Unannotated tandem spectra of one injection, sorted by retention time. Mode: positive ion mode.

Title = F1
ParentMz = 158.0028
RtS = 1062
peak_mz|intensity
68.026|0.02
97.008|0.36
106.992|0.16
125.003|1.00

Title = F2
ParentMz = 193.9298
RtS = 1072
peak_mz|intensity
58.066|0.24
62.923|0.10
133.926|0.22
135.044|1.00
141.829|0.12
149.060|0.29
167.968|0.39
188.925|0.50
193.929|0.27

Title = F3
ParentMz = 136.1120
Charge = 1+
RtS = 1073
peak_mz|intensity
91.055|0.10
136.112|1.00

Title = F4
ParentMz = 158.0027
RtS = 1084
peak_mz|intensity
54.080|0.03
97.008|0.39
106.992|0.15
125.003|1.00

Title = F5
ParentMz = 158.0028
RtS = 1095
peak_mz|intensity
68.973|0.03
78.998|0.03
97.008|0.37
106.992|0.16
125.003|1.00

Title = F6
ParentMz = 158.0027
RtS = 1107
peak_mz|intensity
63.896|0.02
87.054|0.02
97.008|0.36
106.992|0.15
107.939|0.02
125.003|1.00
145.965|0.03

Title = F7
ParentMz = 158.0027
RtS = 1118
peak_mz|intensity
78.998|0.03
90.071|0.02
94.090|0.03
97.008|0.33
106.992|0.19
125.003|1.00

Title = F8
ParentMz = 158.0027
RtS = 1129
peak_mz|intensity
66.068|0.03
78.998|0.04
97.008|0.30
106.992|0.14
118.872|0.03
125.003|1.00

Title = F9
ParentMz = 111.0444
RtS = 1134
peak_mz|intensity
54.012|0.05
65.039|0.32
69.935|0.08
78.995|0.32
88.005|0.17
96.043|0.05
97.010|0.57
106.015|0.10
111.044|1.00

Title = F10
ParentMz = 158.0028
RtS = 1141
peak_mz|intensity
97.008|0.38
106.992|0.15
125.003|1.00

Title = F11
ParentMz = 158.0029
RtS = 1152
peak_mz|intensity
56.978|0.03
97.008|0.36
106.992|0.14
125.003|1.00

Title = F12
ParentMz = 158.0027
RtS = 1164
peak_mz|intensity
82.978|0.03
97.008|0.31
106.992|0.14
125.003|1.00

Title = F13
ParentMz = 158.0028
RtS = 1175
peak_mz|intensity
97.008|0.34
106.992|0.16
125.003|1.00

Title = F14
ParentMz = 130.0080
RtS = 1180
peak_mz|intensity
56.940|0.04
60.056|0.06
63.077|0.05
78.998|0.08
84.045|0.14
87.005|0.12
88.953|0.05
96.010|0.12
97.008|1.00
111.988|0.04
120.024|0.23

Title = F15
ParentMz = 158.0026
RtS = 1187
peak_mz|intensity
56.950|0.03
97.008|0.35
106.992|0.14
125.003|1.00

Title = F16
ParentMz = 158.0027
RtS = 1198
peak_mz|intensity
71.028|0.03
97.008|0.39
106.992|0.14
114.910|0.04
125.003|1.00

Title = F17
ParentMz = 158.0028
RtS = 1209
peak_mz|intensity
85.906|0.03
92.010|0.05
97.008|0.33
106.992|0.17
114.950|0.04
125.003|1.00

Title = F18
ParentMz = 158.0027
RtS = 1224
peak_mz|intensity
97.008|0.37
106.992|0.20
107.923|0.03
115.925|0.04
125.003|1.00

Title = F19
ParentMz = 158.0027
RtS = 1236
peak_mz|intensity
68.101|0.03
83.897|0.04
97.008|0.34
106.992|0.20
125.003|1.00

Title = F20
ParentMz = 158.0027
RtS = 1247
peak_mz|intensity
51.016|0.03
97.008|0.34
106.992|0.19
124.082|0.04
125.003|1.00
153.097|0.04

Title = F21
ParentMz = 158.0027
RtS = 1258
peak_mz|intensity
90.923|0.03
97.008|0.35
106.992|0.18
113.044|0.03
125.003|1.00

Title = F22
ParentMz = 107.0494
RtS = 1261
peak_mz|intensity
56.966|0.05
79.050|0.07
79.055|0.41
95.049|0.19
107.049|1.00

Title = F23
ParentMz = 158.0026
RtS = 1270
peak_mz|intensity
91.020|0.03
96.866|0.03
97.008|0.34
98.999|0.03
106.992|0.14
125.002|1.00
139.035|0.03

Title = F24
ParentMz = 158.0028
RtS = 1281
peak_mz|intensity
56.932|0.03
97.008|0.29
106.992|0.20
113.906|0.03
113.915|0.03
125.003|1.00

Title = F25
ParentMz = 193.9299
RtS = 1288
peak_mz|intensity
58.066|0.26
88.879|0.09
135.044|1.00
149.060|0.38
167.968|0.19
188.924|0.37
193.930|0.22

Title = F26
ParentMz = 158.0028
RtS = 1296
peak_mz|intensity
97.008|0.34
106.992|0.16
125.003|1.00

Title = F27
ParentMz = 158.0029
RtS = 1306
peak_mz|intensity
63.069|0.03
69.945|0.03
97.008|0.31
102.091|0.04
106.992|0.15
125.003|1.00

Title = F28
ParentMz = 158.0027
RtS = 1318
peak_mz|intensity
97.008|0.32
106.992|0.11
125.003|1.00

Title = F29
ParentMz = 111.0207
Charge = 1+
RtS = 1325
peak_mz|intensity
69.071|0.08
78.995|0.31
85.962|0.05
87.914|0.06
88.005|0.37
97.010|1.00
106.004|0.08
106.015|0.14
111.021|0.58

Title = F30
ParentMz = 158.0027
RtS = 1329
peak_mz|intensity
83.072|0.04
97.008|0.39
106.992|0.17
125.003|1.00

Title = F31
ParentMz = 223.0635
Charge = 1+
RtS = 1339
peak_mz|intensity
91.058|0.15
117.102|0.10
207.032|0.14
223.064|1.00

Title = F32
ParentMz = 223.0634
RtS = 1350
peak_mz|intensity
52.032|0.44
138.892|0.46
159.953|0.48
162.159|0.45
223.063|1.00

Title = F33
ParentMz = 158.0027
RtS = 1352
peak_mz|intensity
89.014|0.03
97.008|0.31
102.092|0.03
106.992|0.15
114.969|0.03
125.003|1.00

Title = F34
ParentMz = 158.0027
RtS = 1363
peak_mz|intensity
92.009|0.05
92.014|0.07
97.008|0.33
106.992|0.17
125.003|1.00

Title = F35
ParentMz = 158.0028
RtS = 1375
peak_mz|intensity
57.071|0.24
97.008|0.15
102.092|1.00
106.992|0.09
116.107|0.03
125.003|0.50

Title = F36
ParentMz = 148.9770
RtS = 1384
peak_mz|intensity
65.039|0.16
78.916|0.12
93.034|0.12
100.013|0.13
121.029|1.00
121.040|0.20

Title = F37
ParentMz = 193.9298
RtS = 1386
peak_mz|intensity
54.038|0.08
57.913|0.09
58.066|0.27
85.959|0.10
92.012|0.16
113.964|0.11
126.943|0.10
133.926|0.20
135.044|1.00
149.060|0.41
152.083|0.11
167.968|0.22
188.924|0.58

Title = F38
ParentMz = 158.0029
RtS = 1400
peak_mz|intensity
53.003|0.03
57.071|0.33
78.998|0.04
82.073|0.03
97.008|0.40
102.092|0.99
106.933|0.04
106.992|0.12
125.002|1.00
139.843|0.04

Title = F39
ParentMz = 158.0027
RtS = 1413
peak_mz|intensity
57.071|0.17
70.882|0.04
97.008|0.25
102.092|0.73
106.992|0.16
125.003|1.00
150.098|0.03

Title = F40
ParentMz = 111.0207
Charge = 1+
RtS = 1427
peak_mz|intensity
55.055|0.08
69.071|0.05
71.026|0.05
78.995|0.48
88.005|0.40
97.010|1.00
106.015|0.10
111.021|0.63

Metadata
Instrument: Q Exactive
Run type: pooled QC
Method: iterative inclusion list acquisition
Project: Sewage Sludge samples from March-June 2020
